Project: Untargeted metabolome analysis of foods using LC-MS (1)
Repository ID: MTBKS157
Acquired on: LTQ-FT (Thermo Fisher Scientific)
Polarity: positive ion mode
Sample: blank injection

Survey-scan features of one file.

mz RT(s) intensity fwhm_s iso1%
613.822 3698 6.3e3 14 -
613.816 3712 6.3e3 14 -
690.527 3719 6.4e3 18 -
613.804 3719 6.3e3 18 -
690.496 3750 6.6e3 11 -
690.521 3758 6.7e3 25 -
613.799 3758 6.4e3 15 -
244.191 3762 8.5e3 15 14
690.507 3762 6.5e3 25 -
613.787 3762 6.3e3 32 -
324.207 3777 1.0e4 142 -
690.516 3793 7.0e3 9 -
613.793 3793 7.0e3 7 -
690.526 3801 6.6e3 15 -
613.801 3804 6.4e3 13 -
690.511 3825 6.7e3 30 -
690.490 3849 6.3e3 28 -
613.781 3879 6.9e3 22 -
690.501 3879 6.4e3 28 -
690.488 3886 6.8e3 23 -
613.769 3886 6.6e3 19 -
324.207 3897 1.0e4 42 -
613.779 3897 6.7e3 15 -
324.207 3919 8.8e3 30 -
690.489 3921 7.6e3 20 -
613.770 3921 7.2e3 14 -
690.506 3929 6.2e3 22 -
690.525 3955 6.8e3 21 -
613.805 3955 6.7e3 8 -
613.788 3960 6.3e3 9 -
613.767 3964 6.9e3 7 -
324.207 3966 9.1e3 30 -
690.495 3966 6.6e3 13 -
613.787 3971 6.5e3 7 -
613.779 3971 6.4e3 24 -
690.507 3973 7.2e3 42 -
690.480 3979 7.1e3 33 -
690.518 3992 6.6e3 22 -
613.793 3999 6.3e3 39 -
690.489 4010 6.5e3 11 -
613.771 4010 6.3e3 11 -
324.207 4012 8.9e3 34 24
690.533 4021 6.4e3 14 -
613.809 4021 6.3e3 12 -
324.207 4035 7.8e3 10 -
613.759 4045 6.5e3 14 -
690.475 4045 6.5e3 12 -
324.207 4049 9.3e3 18 -
613.786 4084 6.5e3 17 -
690.490 4099 6.5e3 23 -
690.481 4104 6.5e3 17 -
324.207 4112 9.3e3 50 28
690.509 4116 6.6e3 11 -
408.277 4116 6.4e3 100 -
613.786 4118 6.4e3 17 -
690.487 4126 6.3e3 13 -
408.277 4131 6.4e3 45 -
690.497 4143 6.6e3 44 -
613.771 4143 6.3e3 34 -
690.513 4170 6.4e3 11 -
324.207 4193 9.9e3 90 25
690.514 4206 6.7e3 28 -
324.207 4214 9.4e3 10 24
690.502 4229 6.4e3 30 -
613.782 4235 7.3e3 27 -
408.277 4235 6.3e3 32 31
324.207 4254 9.1e3 81 25
613.791 4254 6.3e3 13 -
690.525 4269 7.0e3 30 -
690.514 4291 6.9e3 20 -
613.794 4294 6.4e3 16 -
408.277 4301 6.8e3 120 -
324.207 4303 9.2e3 31 -
249.205 4303 6.7e3 33 -
613.763 4307 6.3e3 6 -
266.232 4317 7.7e3 21 22
249.206 4324 1.2e4 36 17
266.232 4328 7.2e3 25 -
404.206 4330 1.1e5 21 23
387.180 4330 6.3e4 21 26
790.379 4330 5.5e4 17 45
418.222 4330 4.0e4 25 25
324.207 4330 9.4e3 47 -
613.762 4330 7.1e3 15 -
432.238 4332 1.0e4 25 28
409.162 4332 9.8e3 23 19
811.308 4332 6.8e3 17 51
425.136 4332 6.2e3 23 -
690.499 4336 6.6e3 50 -
613.781 4338 6.4e3 59 -
364.269 4355 1.1e4 131 -
394.575 4373 8.1e3 11 -
254.089 4375 2.4e5 8 11
424.933 4375 1.3e4 22 -
502.191 4375 7.5e3 15 -
413.232 4375 6.4e3 41 -
789.157 4377 2.3e4 11 -
253.078 4377 1.9e4 8 -
858.184 4377 7.1e3 13 -
859.125 4379 1.3e4 15 -
359.731 4379 7.7e3 11 -
451.069 4379 7.4e3 8 -
253.082 4381 1.3e5 11 -
690.529 4381 4.2e4 10 -
613.806 4381 4.0e4 10 -
552.427 4381 2.3e4 12 -
839.156 4381 2.2e4 28 -
394.598 4381 1.8e4 10 -
424.953 4381 1.5e4 8 -
502.205 4381 1.4e4 24 -
751.770 4381 1.3e4 30 -
507.170 4383 4.4e4 9 -
1348.910 4383 1.8e4 30 -
424.941 4383 1.8e4 28 -
650.157 4383 1.0e4 22 86
254.089 4385 5.3e5 10 8
776.216 4385 1.2e5 22 101
843.093 4385 5.7e4 28 -
675.748 4385 2.8e4 28 -
482.099 4385 1.8e4 30 -
674.480 4385 1.7e4 30 -
671.959 4385 1.7e4 26 -
841.120 4385 1.5e4 28 -
480.810 4385 1.4e4 26 -
960.953 4385 1.2e4 30 -
527.069 4385 1.2e4 24 -
860.125 4385 1.1e4 10 -
605.051 4385 1.1e4 30 -
856.137 4385 1.0e4 28 -
603.054 4385 1.0e4 34 -
565.608 4385 1.0e4 28 -
327.688 4385 8.1e3 24 -
777.189 4385 7.7e3 9 -
650.176 4386 1.7e5 24 97
562.950 4386 5.1e4 30 -
967.418 4386 4.3e4 28 -
562.070 4386 4.2e4 28 -
789.132 4386 3.9e4 8 -
959.670 4386 3.7e4 26 -
677.021 4386 3.7e4 28 -
610.562 4386 3.2e4 28 -
481.132 4386 2.9e4 28 -
673.217 4386 2.8e4 28 -
1125.867 4386 2.5e4 26 -
518.461 4386 2.4e4 30 32
847.066 4386 2.4e4 28 -
966.118 4386 2.1e4 28 -
480.488 4386 1.9e4 26 -
519.585 4386 1.6e4 28 -
658.162 4386 1.5e4 17 116
450.504 4386 1.4e4 28 -
611.601 4386 1.1e4 22 -
844.082 4386 1.1e4 24 -
368.271 4386 1.1e4 8 -
670.705 4386 1.0e4 34 -
522.228 4386 9.3e3 21 -
595.060 4386 8.3e3 19 -
250.685 4386 8.1e3 8 -
163.841 4386 7.8e3 8 -
254.092 4386 7.3e3 15 -
612.643 4388 4.9e4 28 -
517.714 4388 4.5e4 28 -
561.193 4388 4.0e4 28 -
552.404 4388 3.6e4 13 -
563.833 4388 3.1e4 28 -
394.574 4388 2.7e4 9 -
524.137 4388 2.7e4 24 78
424.926 4388 2.4e4 10 -
615.792 4388 2.3e4 26 -
460.337 4388 2.2e4 9 -
518.835 4388 2.1e4 30 -
483.071 4388 1.9e4 30 -
483.721 4388 1.9e4 30 -
560.755 4388 1.8e4 28 -
479.847 4388 1.7e4 28 -
516.227 4388 1.6e4 28 -
1110.445 4388 1.6e4 9 -
559.881 4388 1.4e4 26 -
520.337 4388 1.3e4 26 -
480.168 4388 1.2e4 28 -
847.136 4388 1.1e4 24 -
520.966 4388 1.0e4 28 -
448.537 4388 9.1e3 24 -
750.985 4388 8.5e3 26 -
605.089 4388 8.4e3 20 -
505.177 4388 8.3e3 15 -
253.094 4388 7.6e3 28 -
324.207 4388 7.5e3 24 -
505.175 4388 7.3e3 16 -
506.145 4388 6.6e3 10 -
253.085 4389 5.9e6 24 11
505.164 4389 1.1e6 18 33
777.209 4389 4.6e4 15 56
857.129 4389 1.9e4 32 60
520.714 4389 1.9e4 28 -
394.588 4389 1.7e4 34 -
532.123 4389 1.4e4 13 88
745.534 4389 9.6e3 32 -
449.378 4389 8.9e3 32 -
964.822 4391 5.2e4 28 -
962.239 4391 4.9e4 28 -
614.739 4391 4.7e4 28 -
750.202 4391 4.4e4 28 -
519.210 4391 4.3e4 28 -
560.318 4391 4.1e4 28 -
516.970 4391 3.9e4 28 -
1120.603 4391 3.7e4 26 -
1124.107 4391 3.6e4 28 -
747.083 4391 3.5e4 30 -
1127.633 4391 3.3e4 26 -
748.639 4391 3.3e4 28 -
1122.352 4391 2.9e4 26 -
424.936 4391 2.2e4 18 -
1343.869 4391 2.0e4 28 -
1353.994 4391 1.8e4 30 -
1129.405 4391 1.7e4 26 -
564.719 4391 1.7e4 30 -
561.631 4391 1.6e4 28 -
559.446 4391 1.6e4 28 -
1118.859 4391 1.3e4 26 -
448.257 4391 1.3e4 26 -
451.069 4391 1.3e4 14 -
520.086 4391 1.3e4 26 -
749.419 4391 1.1e4 32 -
449.940 4391 1.1e4 12 -
957.116 4391 9.6e3 22 -
253.093 4391 9.0e3 24 -
254.093 4391 8.4e3 21 -
501.012 4391 7.9e3 14 -
250.682 4391 7.7e3 20 -
255.536 4391 7.6e3 15 -
250.688 4391 7.5e3 15 -
255.539 4391 6.7e3 17 -
368.283 4391 6.7e3 14 -
253.077 4391 6.4e3 13 -
777.219 4393 6.7e4 26 -
613.783 4393 5.1e4 7 -
552.412 4393 3.1e4 20 -
777.721 4393 2.7e4 12 -
613.689 4393 2.5e4 28 -
845.075 4393 2.4e4 28 -
846.069 4393 2.2e4 30 -
855.132 4393 2.1e4 30 -
518.087 4393 1.6e4 26 -
517.342 4393 1.5e4 26 -
613.766 4393 1.5e4 5 -
460.350 4393 1.3e4 28 -
840.137 4393 1.3e4 28 -
502.197 4393 1.2e4 15 -
564.276 4393 1.2e4 22 -
481.777 4393 1.2e4 32 -
690.485 4393 1.2e4 13 -
368.274 4393 1.0e4 17 -
368.278 4393 9.5e3 9 -
776.187 4393 8.9e3 18 88
690.505 4394 5.0e4 15 -
789.146 4394 3.5e4 15 -
424.931 4394 2.9e4 5 -
1380.965 4394 2.7e4 24 -
394.579 4394 2.6e4 16 -
920.665 4394 1.8e4 30 -
1104.784 4394 1.7e4 21 -
562.510 4394 1.6e4 28 -
659.163 4394 7.3e3 13 -
517.590 4394 6.8e3 15 -
460.344 4396 2.3e4 22 -
520.212 4396 1.3e4 30 -
963.529 4396 9.6e3 34 -
450.787 4396 8.5e3 30 -
558.577 4396 8.3e3 23 -
517.466 4396 7.6e3 30 -
613.801 4398 3.9e4 11 -
424.945 4398 1.9e4 14 -
613.810 4398 9.7e3 13 -
690.543 4398 8.4e3 16 -
552.434 4398 6.6e3 11 -
552.416 4400 2.2e4 8 -
253.078 4400 1.7e4 11 -
858.184 4400 9.4e3 15 67
394.582 4402 1.5e4 13 -
324.207 4407 6.9e3 13 -
690.485 4409 1.5e4 7 -
613.764 4409 1.3e4 11 -
394.570 4409 6.9e3 11 -
424.921 4409 6.9e3 11 -
552.397 4411 6.3e3 30 -
324.207 4418 8.3e3 15 -
364.269 4420 6.8e3 20 25
324.207 4436 8.0e3 12 -
341.250 4436 6.3e3 18 26
254.089 4449 9.7e3 20 -
613.800 4452 7.0e3 10 -
343.266 4454 7.3e3 53 -
324.207 4456 9.2e3 20 -
613.778 4462 6.4e3 12 -
254.089 4472 6.3e3 23 -
613.757 4476 6.7e3 6 -
690.472 4476 6.5e3 8 -
690.488 4478 7.5e3 24 -
613.769 4478 7.2e3 30 -
343.266 4482 8.4e3 17 -
690.499 4484 6.4e3 10 -
613.799 4488 6.6e3 17 -
690.521 4488 6.5e3 15 -
359.261 4491 6.3e3 57 -
613.797 4508 6.9e3 10 -
613.787 4512 6.6e3 12 -
341.250 4514 7.5e3 30 -
690.507 4514 7.1e3 34 -
690.520 4522 7.1e3 12 -
426.288 4522 7.1e3 303 22
613.800 4522 6.5e3 8 -
343.266 4526 8.3e3 44 -
324.207 4526 8.1e3 56 27
408.277 4532 6.4e3 240 -
253.086 4536 2.1e4 18 -
324.207 4536 9.4e3 14 -
690.493 4541 6.5e3 37 -
613.775 4541 6.4e3 14 -
341.250 4543 8.1e3 26 -
341.250 4557 8.3e3 13 24
253.086 4563 1.6e4 28 19
343.266 4567 9.4e3 42 22
324.207 4567 8.6e3 51 -
613.780 4583 6.4e3 30 -
341.250 4589 8.1e3 47 -
690.501 4604 7.2e3 51 -
613.780 4611 6.5e3 22 -
832.504 4615 9.1e3 19 51
327.271 4623 6.8e3 44 -
324.207 4627 8.4e3 26 31
788.479 4628 1.5e4 21 48
253.086 4630 1.3e4 15 16
613.785 4634 7.4e3 44 -
744.452 4640 1.7e4 23 47
253.086 4645 1.1e4 17 -
613.790 4649 6.6e3 11 -
373.240 4653 6.6e3 31 -
700.426 4655 2.0e4 23 41
324.207 4663 8.7e3 44 25
613.774 4664 7.0e3 16 -
656.400 4667 1.8e4 22 34
327.271 4672 7.2e3 10 22
690.513 4676 7.0e3 19 -
612.374 4680 1.3e4 23 34
373.240 4680 6.6e3 12 -
690.524 4682 6.3e3 18 -
364.269 4684 1.6e4 399 18
568.348 4694 6.3e3 24 47
253.086 4698 8.8e3 51 17
690.502 4698 7.4e3 20 -
613.782 4698 7.1e3 20 -
408.277 4702 8.0e3 51 -
311.221 4702 6.5e3 21 -
613.765 4706 6.8e3 20 -
373.240 4708 6.7e3 105 -
690.484 4713 7.2e3 25 -
324.207 4715 8.3e3 43 -
690.508 4725 7.0e3 25 -
327.271 4737 8.0e3 71 -
426.288 4737 7.7e3 238 -
690.481 4742 6.7e3 22 -
613.766 4744 7.1e3 30 -
253.086 4749 6.7e3 14 22
311.221 4757 6.2e3 36 -
253.086 4759 7.7e3 10 18
613.777 4759 6.6e3 23 -
324.207 4761 9.3e3 55 -
613.758 4761 6.7e3 16 -
327.271 4770 8.1e3 22 -
343.266 4774 1.7e4 204 19
253.086 4774 6.9e3 13 21
690.465 4776 7.1e3 20 -
324.207 4787 9.2e3 49 -
253.086 4791 6.4e3 23 -
690.491 4798 7.0e3 34 -
613.775 4800 6.5e3 13 -
408.277 4802 6.9e3 137 -
343.266 4808 9.6e3 44 26
253.086 4813 6.3e3 31 -
346.258 4825 9.5e3 464 17
690.526 4827 6.3e3 12 -
327.271 4835 9.1e3 101 25
690.502 4835 6.7e3 44 -
613.778 4835 6.2e3 14 -
613.787 4840 6.8e3 17 -
690.508 4840 6.6e3 6 -
613.802 4846 6.3e3 11 -
690.518 4850 6.3e3 13 -
324.207 4852 8.7e3 100 -
613.785 4854 6.9e3 24 -
690.493 4874 6.5e3 25 -
613.775 4874 6.4e3 21 -
364.269 4898 7.5e3 79 -
394.298 4900 7.2e3 63 -
327.271 4901 8.8e3 33 23
690.505 4919 6.6e3 23 -
374.363 4923 1.1e4 31 33
408.277 4926 6.3e3 42 -
346.258 4928 8.0e3 225 -
